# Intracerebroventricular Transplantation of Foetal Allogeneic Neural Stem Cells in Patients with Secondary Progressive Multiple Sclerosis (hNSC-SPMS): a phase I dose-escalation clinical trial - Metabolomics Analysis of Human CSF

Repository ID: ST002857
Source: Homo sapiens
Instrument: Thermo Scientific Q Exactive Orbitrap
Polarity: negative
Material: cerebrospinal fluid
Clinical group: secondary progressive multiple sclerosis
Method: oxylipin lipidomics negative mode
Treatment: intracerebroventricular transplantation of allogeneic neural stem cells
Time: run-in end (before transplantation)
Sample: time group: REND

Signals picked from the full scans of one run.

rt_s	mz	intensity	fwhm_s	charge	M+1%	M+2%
280	499.0723	4.3e4	5	1	48	-
280	583.1197	3.1e5	2	1	51	31
280	241.0389	1.9e5	3	-	-	-
280	282.9952	1.6e5	5	-	-	-
280	573.0910	1.5e5	3	-	-	-
280	537.1142	5.6e4	2	1	48	-
280	379.1892	4.3e4	2	-	-	-
280	576.0890	4.1e4	2	1	55	-
280	627.1465	4.1e4	2	1	42	-
280	449.0979	2.5e4	2	-	-	-
280	243.0356	2.3e4	2	-	-	-
280	600.1099	2.2e4	3	-	-	-
281	317.0371	5.2e4	3	-	-	-
281	242.0379	2.8e4	3	-	-	-
281	505.0519	1.0e5	6	-	-	-
281	399.2754	4.2e4	2	-	-	-
281	157.0973	3.2e4	19	-	-	-
281	461.1589	3.1e4	4	-	-	-
282	527.0207	6.6e4	2	1	42	28
282	383.1432	3.8e4	8	-	-	-
282	367.2454	2.8e4	7	-	-	-
282	436.9707	2.0e4	2	-	-	-
282	495.0491	3.3e5	2	1	39	25
282	299.2592	1.7e5	3	1	20	-
282	351.1380	1.0e5	3	1	20	32
282	485.0203	7.1e4	2	1	41	48
282	429.1542	5.3e4	2	-	-	-
282	393.1049	4.0e4	6	-	-	-
282	405.1929	3.8e4	2	-	-	-
282	241.1808	3.5e4	19	-	-	-
282	393.1720	1.7e5	8	1	23	-
282	449.0436	1.0e5	3	1	40	27
282	259.1191	5.0e4	2	-	-	-
282	293.7042	3.7e4	2	-	-	-
282	378.1569	2.3e4	2	-	-	-
282	560.3806	2.2e4	2	-	-	-
283	136.9903	2.8e5	2	-	-	-
283	377.2005	1.6e5	2	1	24	-
283	445.1880	1.1e5	2	1	21	-
283	389.0411	6.1e4	4	1	35	-
283	653.3019	4.3e4	2	-	-	-
283	164.8947	2.7e4	19	-	-	-
283	328.1837	2.7e4	8	-	-	-
283	379.2687	2.4e4	17	-	-	-
283	367.2161	2.2e4	2	-	-	-
283	435.1591	2.0e4	2	-	-	-
283	493.0698	1.9e5	3	1	40	22
283	450.0620	4.6e4	3	-	-	-
283	485.0382	2.2e4	2	-	-	-
283	513.1749	2.1e4	2	-	-	-
284	162.8926	5.9e4	19	-	-	-
284	483.0411	3.9e4	2	-	-	-
284	165.0659	2.3e4	12	-	-	-
284	484.0418	2.0e4	2	-	-	-
284	216.1238	3.0e4	18	-	-	-
285	499.0723	5.5e4	2	1	37	57
285	509.1005	3.3e4	3	-	-	-
285	347.1717	2.4e4	2	-	-	-
285	301.1663	2.1e4	3	-	-	-
285	333.1382	4.7e4	4	-	-	-
285	138.0549	3.0e4	18	-	-	-
285	256.2363	2.6e4	19	-	-	-
286	106.0397	5.1e4	19	-	-	-
286	451.0230	3.4e4	2	-	-	-
286	116.9196	3.0e4	19	-	-	-
286	379.1435	2.8e4	3	-	-	-
286	559.0391	3.4e4	2	1	37	53
286	295.0318	3.2e4	2	-	-	-
286	271.2281	1.2e5	3	1	16	-
286	649.0894	6.5e4	2	1	49	51
287	659.1183	1.5e5	2	1	57	40
287	525.0413	9.1e4	2	1	46	29
287	595.1009	2.6e4	2	-	-	-
287	571.0468	2.6e4	2	-	-	-
287	613.1133	2.4e4	2	-	-	-
287	443.0631	5.8e4	2	-	-	-
287	453.0919	4.0e4	2	-	-	-
287	107.0238	2.6e4	17	-	-	-
288	313.0425	2.4e5	2	-	-	-
288	493.1242	1.9e5	2	1	34	-
288	685.1163	9.1e4	2	-	-	-
288	339.2907	9.0e4	1	1	23	-
288	671.4173	9.0e4	2	1	44	-
288	395.2437	5.9e4	2	-	-	-
288	471.0806	5.3e4	1	-	-	-
288	315.0391	2.5e4	1	-	-	-
288	331.0528	3.3e5	2	1	22	-
288	407.0856	2.2e5	2	-	-	-
288	402.2455	7.3e4	1	-	-	-
288	635.4256	4.9e4	3	-	-	-
288	465.1110	4.3e4	19	-	-	-
288	527.0202	1.4e5	2	-	-	-
288	387.0610	9.1e4	2	-	-	-
289	613.0759	2.5e5	3	-	-	-
289	137.0263	2.1e5	3	-	-	-
289	433.0117	1.5e5	2	-	-	-
289	192.9803	1.1e5	3	-	-	-
289	238.6777	3.2e5	4	-	-	-
289	226.0068	2.5e5	3	-	-	-
289	207.0870	2.1e5	2	-	-	-
289	242.0384	2.1e5	3	-	-	-
289	118.9612	2.1e5	3	-	-	-
289	307.0349	2.0e5	3	-	-	-
289	169.0336	2.0e5	3	-	-	-
289	227.0037	1.9e5	4	-	-	-
289	340.2033	1.6e5	2	-	-	-
289	223.6771	1.6e5	3	-	-	-
289	325.2169	1.6e5	3	-	-	-
289	152.9672	1.0e5	2	-	-	-
289	156.9799	7.5e4	2	-	-	-
290	165.2631	3.3e5	2	-	-	-
290	431.0326	3.2e5	2	-	-	-
290	357.0139	2.7e5	5	-	-	-
290	282.9948	2.1e5	4	-	-	-
290	221.0485	2.1e5	3	-	-	-
290	243.0354	1.4e5	3	-	-	-
290	159.9746	1.4e5	4	-	-	-
290	224.6723	1.2e5	3	-	-	-
290	210.0660	2.5e5	3	-	-	-
290	153.0021	1.3e5	2	-	-	-
290	299.0512	1.1e5	2	-	-	-
290	511.2339	8.8e4	38	-	-	-
290	168.0187	8.8e4	3	-	-	-
290	211.0632	3.1e5	3	-	-	-
290	449.0440	1.3e5	5	-	-	-
290	168.0434	1.1e5	3	-	-	-
291	553.1271	3.2e5	3	1	50	-
291	377.0385	2.7e5	2	-	-	-
291	271.0129	2.5e5	2	-	-	-
291	347.0113	1.8e5	2	-	-	-
291	552.1493	1.5e5	4	-	-	-
291	526.0907	1.2e5	3	-	-	-
291	567.1428	8.3e4	2	-	-	-
291	225.3770	1.0e5	1	-	-	-
291	109.0394	9.8e4	27	-	-	-
291	593.4536	8.5e4	3	-	-	-
292	423.0742	1.6e5	3	1	36	72
292	187.0969	5.1e4	25	-	-	-
292	143.0702	6.1e4	15	-	-	-
292	443.3492	5.4e4	2	-	-	-
292	285.0824	4.5e4	2	-	-	-
292	477.1289	4.4e4	2	-	-	-
292	315.0581	2.4e5	2	-	-	-
292	659.0273	9.7e4	3	-	-	-
292	615.0744	8.3e4	2	-	-	-
292	614.0761	8.1e4	2	-	-	-
292	248.9602	6.7e4	14	-	-	-
292	583.0290	6.2e4	3	-	-	-
292	447.3332	5.9e4	2	-	-	-
292	146.9820	5.2e4	25	-	-	-
292	661.0260	5.0e4	2	-	-	-
292	166.0864	4.8e4	2	-	-	-
292	527.0199	4.4e4	2	-	-	-
292	358.9932	3.5e4	2	-	-	-
293	135.0471	1.8e5	4	-	-	-
293	505.0515	1.2e5	2	-	-	-
293	613.0761	1.2e5	2	-	-	-
293	257.1754	6.8e4	2	-	-	-
293	593.1225	6.4e4	25	-	-	-
293	153.1022	5.5e4	2	-	-	-
293	203.0595	4.8e4	9	-	-	-
293	160.8918	4.5e4	25	-	-	-
293	162.0187	4.3e4	2	-	-	-
293	144.0655	4.2e4	2	-	-	-
293	102.9554	3.9e4	12	-	-	-
293	127.0388	3.5e4	2	-	-	-
293	300.0254	1.4e5	5	-	-	-
293	299.2590	9.6e4	3	-	-	-
293	265.1479	7.6e4	15	-	-	-
293	199.1333	5.9e4	14	-	-	-
293	657.1582	5.6e4	14	-	-	-
293	586.9878	5.1e4	3	-	-	-
293	393.1719	4.8e4	3	-	-	-
293	146.9224	4.3e4	3	-	-	-
293	131.0338	3.8e4	3	-	-	-
293	159.0653	3.7e4	11	-	-	-
293	173.0297	3.1e4	5	-	-	-
293	731.1777	2.9e4	9	-	-	-
293	105.0445	2.9e4	16	-	-	-
293	744.1409	2.5e4	4	-	-	-
293	222.6776	2.1e5	2	-	-	-
293	463.2341	7.1e4	24	-	-	-
293	316.0747	5.8e4	4	-	-	-
293	249.1493	5.6e4	2	-	-	-
293	425.0540	4.2e4	6	-	-	-
293	411.1582	4.0e4	24	-	-	-
293	148.8203	3.6e4	2	-	-	-
293	439.1526	3.4e4	2	-	-	-
293	134.0348	3.3e4	15	-	-	-
293	360.9738	2.6e4	3	-	-	-
293	199.0972	2.5e4	6	-	-	-
294	483.0407	1.2e5	2	1	35	51
294	210.0702	5.3e4	2	-	-	-
294	429.2974	3.9e4	2	-	-	-
294	218.9822	3.8e4	14	-	-	-
294	241.4474	3.6e4	2	-	-	-
294	255.1964	3.3e4	24	-	-	-
294	185.0423	2.9e4	3	-	-	-
294	118.9256	2.1e4	14	-	-	-
294	451.0581	3.8e4	2	-	-	-
294	337.2059	1.1e5	3	-	-	-
294	508.0309	3.3e4	5	-	-	-
294	216.1237	3.0e4	24	-	-	-
294	416.9807	2.3e4	2	-	-	-
294	163.0868	2.2e4	23	-	-	-
294	148.0506	2.1e4	24	-	-	-
295	149.0710	5.3e4	15	-	-	-
295	159.8929	4.4e4	13	-	-	-
295	155.0816	4.1e4	25	-	-	-
295	730.1794	3.5e4	24	-	-	-
295	257.2123	2.2e4	5	-	-	-
295	597.0813	2.3e5	2	1	45	36
295	167.0817	3.0e4	23	-	-	-
296	369.3011	5.5e4	3	-	-	-
296	566.3469	3.6e4	3	-	-	-
296	447.3333	3.4e4	2	-	-	-
296	135.0552	2.0e4	22	-	-	-
296	445.3172	4.0e4	3	-	-	-
296	567.1429	2.9e4	3	-	-	-
296	159.1017	2.4e4	24	-	-	-
296	520.3854	2.3e4	2	-	-	-
297	301.0058	3.0e5	3	-	-	-
297	419.0509	2.6e5	3	1	30	13
297	343.0527	1.8e5	3	-	-	-
297	441.0327	1.6e5	3	1	35	-
297	553.1274	1.4e5	2	1	46	30
297	228.9658	1.2e5	2	-	-	-
297	407.1874	1.1e5	7	1	26	-
297	271.0131	7.8e4	2	-	-	-
297	377.0378	7.0e4	2	-	-	-
297	467.1236	6.8e4	5	1	49	-
297	302.0049	5.7e4	2	-	-	-
297	608.3185	5.0e4	3	-	-	-
297	491.0903	4.9e4	3	-	-	-
297	667.0474	4.2e4	2	1	48	-
297	409.1359	4.0e4	3	-	-	-
297	480.3092	3.9e4	3	-	-	-
297	303.0025	3.9e4	4	-	-	-
297	347.0113	3.4e4	2	-	-	-
297	526.0911	3.0e4	3	-	-	-
297	530.3017	2.6e4	2	-	-	-
297	389.0579	2.1e4	1	-	-	-
297	645.0661	2.4e5	2	1	55	37
297	347.2441	1.1e5	2	1	24	-
297	635.0369	9.0e4	2	1	55	70
297	509.0083	7.4e4	2	1	41	-
297	689.0928	3.4e4	2	-	-	-
297	341.2700	3.2e4	3	-	-	-
297	418.9588	3.2e4	2	-	-	-
297	713.0532	3.1e4	2	-	-	-
297	759.0436	2.1e4	2	-	-	-
297	201.1128	2.0e4	23	-	-	-
297	583.0289	8.4e4	3	1	52	36
297	239.4448	6.5e4	6	-	-	-
297	337.2154	3.0e4	2	-	-	-
297	397.1586	2.5e4	6	-	-	-
297	165.0658	2.4e4	3	-	-	-
297	551.1119	2.1e4	4	-	-	-
298	341.1958	6.5e4	8	-	-	-
298	647.1081	4.2e4	2	-	-	-
298	649.1071	2.3e4	3	-	-	-
298	655.0688	2.2e4	6	1	56	-
298	269.2123	1.2e5	13	1	17	-
298	307.1951	4.9e4	3	-	-	-
298	208.9758	2.9e4	7	-	-	-
299	381.2319	5.2e4	3	-	-	-
299	168.1021	2.1e4	24	-	-	-
299	567.4381	3.1e5	4	1	40	9
299	585.4486	2.6e4	4	-	-	-
300	597.0811	2.3e5	3	1	46	29
300	643.0865	7.1e4	2	1	54	33
300	635.4259	4.8e4	4	-	-	-
300	156.8939	3.7e4	14	-	-	-
300	627.4959	2.8e4	3	1	42	-
300	633.0580	2.8e4	2	-	-	-
300	161.8931	2.7e4	22	-	-	-
300	309.0838	2.4e4	2	-	-	-
300	416.9803	2.4e4	3	-	-	-
300	423.0742	1.8e5	3	1	29	44
300	472.3281	4.9e4	3	1	31	-
300	425.2583	3.6e4	3	-	-	-
300	503.0666	3.0e4	3	-	-	-
300	237.0437	2.4e4	3	-	-	-
300	464.2373	2.1e4	23	-	-	-
301	463.0956	3.2e5	3	1	37	27
301	499.0723	2.7e5	2	1	38	54
301	343.0528	2.4e5	3	1	22	16
301	441.0327	1.9e5	2	1	32	21
301	228.9658	1.6e5	3	-	-	-
301	224.0322	1.1e5	6	-	-	-
301	553.1274	1.0e5	3	1	42	21
301	302.0049	8.1e4	3	-	-	-
301	377.0391	5.9e4	3	-	-	-
301	727.4433	4.9e4	3	1	59	-
301	229.9652	2.9e4	2	-	-	-
301	372.2902	2.6e4	2	-	-	-
301	192.9281	2.6e4	23	-	-	-
301	509.0220	2.2e4	2	-	-	-
301	567.1429	2.2e4	2	-	-	-
301	544.3858	1.2e5	3	1	35	-
301	271.0132	9.7e4	2	-	-	-
301	303.0026	6.8e4	2	-	-	-
301	347.0113	5.9e4	2	-	-	-
301	185.1176	4.5e4	24	-	-	-
301	526.0912	3.5e4	2	-	-	-
301	281.2489	2.9e4	4	-	-	-
301	373.7962	2.8e4	2	-	-	-
301	594.4572	2.8e4	4	-	-	-
301	185.0812	2.1e4	13	-	-	-
302	566.3466	2.5e5	3	1	33	5
302	299.2018	1.5e5	2	1	22	-
302	283.2644	1.3e5	4	1	19	-
302	347.2441	1.3e5	3	1	22	-
302	223.3752	9.5e4	6	-	-	-
302	227.2013	6.9e4	3	-	-	-
302	256.2361	4.2e4	3	-	-	-
302	446.1611	3.8e4	3	-	-	-
302	367.1893	3.3e4	2	-	-	-
302	351.2519	3.0e4	5	-	-	-
302	452.2787	2.8e4	3	-	-	-
302	634.3342	2.6e4	3	-	-	-
302	241.2170	2.3e4	7	-	-	-
302	507.0496	2.3e4	4	-	-	-
302	506.3251	2.2e4	2	-	-	-
302	158.8922	2.2e4	23	-	-	-
302	367.2446	2.2e4	22	-	-	-
302	226.0064	2.2e5	6	-	-	-
302	227.0040	1.5e5	6	-	-	-
302	323.2205	4.7e4	5	-	-	-
302	337.2152	4.6e4	2	-	-	-
302	451.0585	3.7e4	6	-	-	-
302	116.9196	2.9e4	11	-	-	-
302	303.9887	2.5e4	22	-	-	-
302	432.0332	2.5e4	4	-	-	-
302	160.9727	2.5e4	9	-	-	-
302	556.3182	2.1e4	2	-	-	-
302	653.4064	1.0e5	2	1	35	-
302	593.4539	7.4e4	4	-	-	-
302	159.0085	3.9e4	2	-	-	-
302	291.0161	3.1e4	3	-	-	-
302	674.1289	3.0e4	2	1	67	-
302	356.1869	2.7e4	3	-	-	-
302	611.1332	2.2e4	2	-	-	-
303	647.1100	2.9e5	2	1	58	67
303	509.1005	1.4e5	4	1	38	29
303	613.0752	8.7e4	3	1	50	39
303	307.0473	7.1e4	2	-	-	-
303	233.0281	3.7e4	2	-	-	-
303	429.2859	2.6e4	3	-	-	-
303	316.0573	2.5e4	8	-	-	-
303	659.0816	2.1e4	2	-	-	-
303	569.0678	1.6e5	3	1	48	32
303	375.0250	6.4e4	15	1	30	-
303	433.0118	6.3e4	5	1	35	22
303	451.0228	2.7e4	2	-	-	-
303	559.0389	6.2e4	2	1	47	72
303	342.2650	2.8e4	2	-	-	-
305	483.0409	1.5e5	5	1	40	63
305	502.3753	3.0e4	3	-	-	-
305	537.0960	6.0e4	4	1	48	-
306	597.0811	1.2e5	3	-	-	-
306	531.3177	7.5e4	3	1	36	-
306	628.1098	3.9e4	4	-	-	-
306	537.0776	3.2e4	2	-	-	-
306	700.9827	2.9e4	2	-	-	-
306	453.0368	3.1e5	3	1	27	-
306	539.0936	2.8e5	2	1	49	29
306	347.0113	2.5e5	3	1	20	-
306	671.1003	2.3e5	2	1	59	46
306	232.9244	2.2e5	3	-	-	-
306	602.0893	2.0e5	3	1	47	31
306	465.0562	1.6e5	3	1	30	52
306	699.0766	1.3e5	5	1	63	50
306	507.0019	1.3e5	3	1	38	-
306	240.0636	1.2e5	3	-	-	-
306	731.0671	1.2e5	3	1	64	47
306	491.0905	1.1e5	3	1	35	-
306	653.0868	9.5e4	4	1	51	31
306	393.0169	8.9e4	3	1	22	29
306	561.0573	7.8e4	3	1	38	26
306	564.3445	5.9e4	2	-	-	-
306	641.0171	5.5e4	2	1	47	41
306	589.0706	5.3e4	3	-	-	-
306	539.0125	4.2e4	4	1	47	-
306	389.0586	4.2e4	3	-	-	-
306	317.0187	4.2e4	2	-	-	-
306	615.1101	3.9e4	2	1	50	-
306	490.9989	3.4e4	3	-	-	-
306	233.9240	3.4e4	3	-	-	-
306	533.0052	3.3e4	3	-	-	-
306	638.1261	3.2e4	3	-	-	-
306	713.0540	2.8e4	4	-	-	-
306	275.9711	2.7e4	2	-	-	-
306	534.0216	2.4e4	2	-	-	-
306	471.0253	2.4e4	3	-	-	-
306	320.9773	2.3e4	2	-	-	-
306	675.0692	2.2e4	3	-	-	-
307	350.9699	1.8e5	3	1	24	13
307	274.9719	1.6e5	3	-	-	-
307	418.9593	1.4e5	3	1	37	25
